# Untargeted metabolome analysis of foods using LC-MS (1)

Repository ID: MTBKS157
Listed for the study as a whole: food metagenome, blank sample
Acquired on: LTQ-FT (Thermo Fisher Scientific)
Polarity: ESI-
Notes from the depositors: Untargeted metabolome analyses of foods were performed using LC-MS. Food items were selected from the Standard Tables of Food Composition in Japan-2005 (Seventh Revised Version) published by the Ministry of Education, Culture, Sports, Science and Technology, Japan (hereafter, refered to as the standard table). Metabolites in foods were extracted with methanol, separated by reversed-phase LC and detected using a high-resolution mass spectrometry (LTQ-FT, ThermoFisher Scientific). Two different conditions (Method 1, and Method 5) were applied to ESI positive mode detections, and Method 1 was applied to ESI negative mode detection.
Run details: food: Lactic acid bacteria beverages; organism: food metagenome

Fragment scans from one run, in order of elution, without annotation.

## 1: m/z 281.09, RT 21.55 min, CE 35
178.92; 39
190.98; 72
221.09; 43
235.06; 999
237.09; 37
263.14; 84

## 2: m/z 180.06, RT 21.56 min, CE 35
58.82; 76
70.97; 48
80.95; 60
89.01; 207
90.01; 440
101.89; 141
108.93; 107
110.19; 38
114.13; 127
118.84; 323
120.11; 354
126.11; 106
132.03; 228
137.20; 66
137.93; 249
143.03; 54
143.93; 846
149.98; 191
152.15; 327
161.95; 999
162.96; 227
165.19; 41

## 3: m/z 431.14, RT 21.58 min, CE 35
160.96; 52
341.20; 999

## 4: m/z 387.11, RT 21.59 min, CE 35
341.16; 999

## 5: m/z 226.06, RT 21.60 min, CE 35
124.27; 31
125.00; 40
162.07; 42
168.99; 31
178.92; 160
180.01; 999
182.04; 67
184.16; 38
196.03; 76
208.16; 39

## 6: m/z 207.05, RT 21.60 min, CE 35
161.02; 999
162.99; 74
179.06; 36
189.02; 53

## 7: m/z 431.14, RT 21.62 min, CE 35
161.00; 51
341.16; 999

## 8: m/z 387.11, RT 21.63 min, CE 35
341.14; 999

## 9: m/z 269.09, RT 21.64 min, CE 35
88.91; 539
118.87; 30
143.02; 62
161.01; 59
178.93; 999
250.99; 38

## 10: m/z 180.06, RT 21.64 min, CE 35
68.83; 55
71.87; 45
87.76; 197
88.89; 392
89.91; 555
101.96; 30
113.90; 105
118.78; 411
119.83; 216
124.07; 85
125.77; 73
132.14; 143
134.12; 56
135.91; 97
137.01; 32
143.95; 765
149.10; 91
149.99; 146
152.10; 251
161.97; 999
163.92; 63

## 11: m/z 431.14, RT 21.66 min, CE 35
161.05; 53
341.17; 999

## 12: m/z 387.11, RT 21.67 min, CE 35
341.14; 999

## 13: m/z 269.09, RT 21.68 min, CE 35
88.94; 438
143.00; 31
161.02; 56
178.98; 999

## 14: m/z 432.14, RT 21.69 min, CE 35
161.01; 85
341.19; 958
342.14; 999
388.32; 113

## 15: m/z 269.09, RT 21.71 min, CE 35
88.95; 456
118.96; 34
142.95; 38
161.00; 65
178.99; 999

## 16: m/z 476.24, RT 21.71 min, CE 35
331.28; 64
375.34; 30
388.26; 367
432.31; 999

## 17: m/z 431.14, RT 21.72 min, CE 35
161.03; 38
341.17; 621
342.21; 999
388.28; 127

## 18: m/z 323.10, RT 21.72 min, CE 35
100.99; 41
113.05; 55
143.02; 54
160.97; 282
178.88; 102
191.03; 31
196.96; 176
202.97; 41
233.07; 367
236.88; 31
249.54; 34
251.09; 60
260.98; 59
263.06; 137
277.12; 999
279.17; 83
287.01; 340
293.15; 83
295.16; 70
305.19; 264

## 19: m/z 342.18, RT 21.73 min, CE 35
100.84; 39
112.94; 140
113.87; 77
118.91; 130
119.84; 46
130.70; 45
132.10; 34
143.01; 66
144.08; 141
160.85; 117
161.91; 238
178.95; 999
180.02; 777
222.02; 62
270.02; 37
278.95; 38
280.20; 43
282.05; 127
296.28; 68
299.32; 74
315.35; 75
325.29; 81

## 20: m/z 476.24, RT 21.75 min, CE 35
331.23; 33
375.14; 41
388.34; 312
432.35; 999

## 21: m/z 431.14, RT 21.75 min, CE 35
161.02; 33
162.03; 31
341.17; 741
342.23; 999
388.27; 140

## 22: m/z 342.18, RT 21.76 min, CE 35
100.84; 129
101.90; 80
112.94; 290
114.10; 204
119.08; 136
130.90; 43
132.15; 66
143.04; 344
161.06; 183
162.02; 250
178.98; 999
179.95; 999
251.04; 63
252.11; 137
277.37; 50
281.23; 65
294.31; 67
296.10; 273
299.15; 45
306.22; 57
323.95; 181
324.87; 44

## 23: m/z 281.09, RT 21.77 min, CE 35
100.94; 36
113.06; 64
179.01; 44
190.85; 53
235.07; 999
237.11; 62
253.10; 43
263.07; 101

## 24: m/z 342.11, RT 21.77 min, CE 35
100.90; 75
112.88; 260
113.95; 60
119.08; 287
119.93; 42
130.90; 116
143.02; 247
144.08; 103
149.27; 44
160.99; 253
161.96; 224
178.94; 999
180.03; 421
262.36; 30
278.95; 38
282.01; 102
296.16; 157
297.33; 77
323.36; 74
325.18; 43

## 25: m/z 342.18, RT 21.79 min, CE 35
101.98; 82
113.04; 53
114.04; 94
119.05; 136
120.05; 41
125.02; 37
131.02; 120
132.00; 65
142.99; 140
144.02; 128
160.81; 222
162.12; 280
179.01; 999
180.04; 410
270.27; 53
280.40; 56
282.04; 37
284.33; 79
296.17; 53
324.19; 52

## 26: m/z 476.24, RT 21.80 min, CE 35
331.23; 34
375.24; 51
388.28; 324
432.34; 999

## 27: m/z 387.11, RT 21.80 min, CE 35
341.02; 148
342.10; 999
358.30; 31
370.19; 43

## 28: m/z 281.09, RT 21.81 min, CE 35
118.88; 49
179.12; 32
221.05; 84
235.03; 999

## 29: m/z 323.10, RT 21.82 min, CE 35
100.98; 55
112.95; 97
125.07; 43
143.06; 92
161.00; 153
178.99; 99
203.08; 68
233.06; 483
251.17; 33
263.04; 98
277.20; 999
279.15; 78
281.22; 35
287.16; 231
305.21; 314

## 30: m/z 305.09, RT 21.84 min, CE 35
101.02; 119
132.73; 85
143.06; 100
154.93; 101
158.99; 152
161.04; 174
167.10; 111
177.04; 226
179.07; 192
188.88; 89
209.07; 90
215.05; 268
227.02; 109
231.01; 73
233.17; 116
245.17; 287
257.12; 200
259.15; 999
263.24; 109
275.08; 80
277.21; 219
287.14; 581

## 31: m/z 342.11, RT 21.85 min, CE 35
101.06; 197
101.92; 39
106.65; 35
112.93; 141
113.94; 50
118.98; 133
119.78; 36
131.01; 129
143.16; 178
144.04; 85
149.06; 57
150.00; 36
160.95; 253
161.93; 139
178.31; 83
178.99; 999
180.02; 482
221.16; 49
251.96; 71
281.30; 43
296.10; 82
307.02; 40

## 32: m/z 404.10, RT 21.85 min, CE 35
142.15; 155
222.96; 168
239.29; 370
242.08; 218
243.22; 219
260.08; 323
306.27; 266
313.67; 228
329.08; 213
340.89; 68
356.33; 116
357.86; 107
382.42; 260
384.50; 155
386.04; 999
394.76; 932

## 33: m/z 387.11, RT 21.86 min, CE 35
341.47; 233
342.22; 999
358.35; 32
369.92; 34

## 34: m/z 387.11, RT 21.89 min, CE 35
162.04; 32
341.30; 263
342.17; 999
358.31; 44

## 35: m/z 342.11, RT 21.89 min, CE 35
101.07; 46
112.93; 233
114.01; 85
118.92; 53
130.91; 48
142.98; 232
144.01; 42
160.92; 230
161.97; 73
178.99; 999
180.08; 327
281.25; 46
296.29; 64
325.20; 41

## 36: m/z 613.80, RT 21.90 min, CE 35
227.94; 314
324.07; 318
342.40; 468
350.30; 433
406.03; 587
433.52; 227
434.55; 290
456.36; 999
485.96; 304
514.73; 701
584.53; 213
595.03; 181

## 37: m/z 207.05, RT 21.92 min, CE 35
129.03; 37
160.97; 999
162.98; 75
179.04; 46
189.12; 55

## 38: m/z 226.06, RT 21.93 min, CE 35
92.84; 31
151.14; 55
177.04; 40
178.27; 67
179.21; 397
180.08; 999
208.19; 125

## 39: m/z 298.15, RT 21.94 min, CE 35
252.15; 999

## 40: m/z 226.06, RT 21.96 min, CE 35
153.99; 101
178.61; 344
180.09; 999
181.97; 185
190.13; 37
195.92; 76
199.24; 72
208.05; 250
226.05; 57

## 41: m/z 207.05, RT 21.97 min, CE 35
161.05; 999
162.99; 68
189.04; 90

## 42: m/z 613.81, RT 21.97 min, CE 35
360.11; 666
485.06; 144
516.88; 101
523.15; 999
548.78; 155
567.04; 101
567.88; 111
569.54; 141
595.14; 108

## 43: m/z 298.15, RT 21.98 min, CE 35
222.01; 31
238.22; 32
252.18; 999

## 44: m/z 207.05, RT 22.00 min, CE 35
160.94; 999
163.06; 49
189.08; 45

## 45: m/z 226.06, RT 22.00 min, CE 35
162.07; 59
166.20; 43
178.30; 116
179.00; 133
180.06; 999
190.07; 59
208.14; 65

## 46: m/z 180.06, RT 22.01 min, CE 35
58.97; 131
88.16; 91
89.19; 728
90.04; 201
101.05; 34
101.73; 184
112.92; 80
114.01; 332
119.20; 168
120.01; 470
131.84; 416
135.09; 109
136.12; 207
137.14; 51
137.95; 51
142.73; 37
143.99; 932
149.95; 110
152.05; 352
162.01; 999
162.85; 189

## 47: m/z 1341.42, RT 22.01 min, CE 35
1142.73; 999
1321.77; 809

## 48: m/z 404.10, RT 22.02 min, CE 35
165.24; 157
174.93; 382
209.25; 103
217.30; 97
224.24; 123
242.19; 254
272.18; 93
277.54; 188
288.17; 173
304.99; 194
313.82; 999
316.29; 222
326.07; 298
330.03; 143
338.23; 256
343.38; 439
344.46; 110
358.06; 559
361.22; 247
368.52; 172
376.36; 160
386.34; 273

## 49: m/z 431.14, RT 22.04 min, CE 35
161.03; 47
341.12; 999

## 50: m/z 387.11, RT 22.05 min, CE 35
341.15; 999

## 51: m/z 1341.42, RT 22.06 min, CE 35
1310.69; 999
1320.38; 401

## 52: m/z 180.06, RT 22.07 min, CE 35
60.04; 155
70.86; 95
88.91; 247
89.86; 418
100.99; 214
101.99; 136
107.18; 197
107.81; 33
113.89; 216
118.90; 374
119.79; 471
122.11; 76
125.89; 147
131.16; 220
132.02; 296
136.15; 123
143.93; 763
149.08; 52
150.10; 68
152.02; 174
161.95; 999
165.10; 85

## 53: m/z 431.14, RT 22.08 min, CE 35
161.02; 55
341.25; 999

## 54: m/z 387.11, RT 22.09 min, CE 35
341.24; 999

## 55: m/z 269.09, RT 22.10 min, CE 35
88.97; 430
142.93; 47
161.07; 49
178.98; 999

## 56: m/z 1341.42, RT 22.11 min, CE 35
979.04; 999
1321.60; 520

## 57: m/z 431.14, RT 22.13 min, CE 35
161.02; 51
179.02; 32
341.12; 999

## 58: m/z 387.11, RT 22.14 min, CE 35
341.19; 999

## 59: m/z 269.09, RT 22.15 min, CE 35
88.90; 430
118.92; 36
160.97; 58
178.93; 999

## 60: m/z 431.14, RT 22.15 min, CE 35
161.04; 59
341.19; 769
342.16; 999
388.27; 48

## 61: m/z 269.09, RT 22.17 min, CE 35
88.98; 472
118.90; 34
160.92; 46
178.92; 999

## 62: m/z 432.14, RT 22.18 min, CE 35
161.06; 65
341.16; 868
342.14; 999
371.46; 38
388.40; 33
414.14; 30

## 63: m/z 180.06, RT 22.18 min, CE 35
87.17; 53
88.03; 85
88.88; 197
90.04; 146
107.09; 42
108.03; 38
109.62; 39
113.85; 94
119.03; 242
119.95; 255
125.05; 77
126.00; 62
130.84; 79
132.04; 411
135.97; 382
144.02; 965
149.03; 77
149.99; 261
151.06; 81
152.08; 181
162.02; 999
163.10; 40
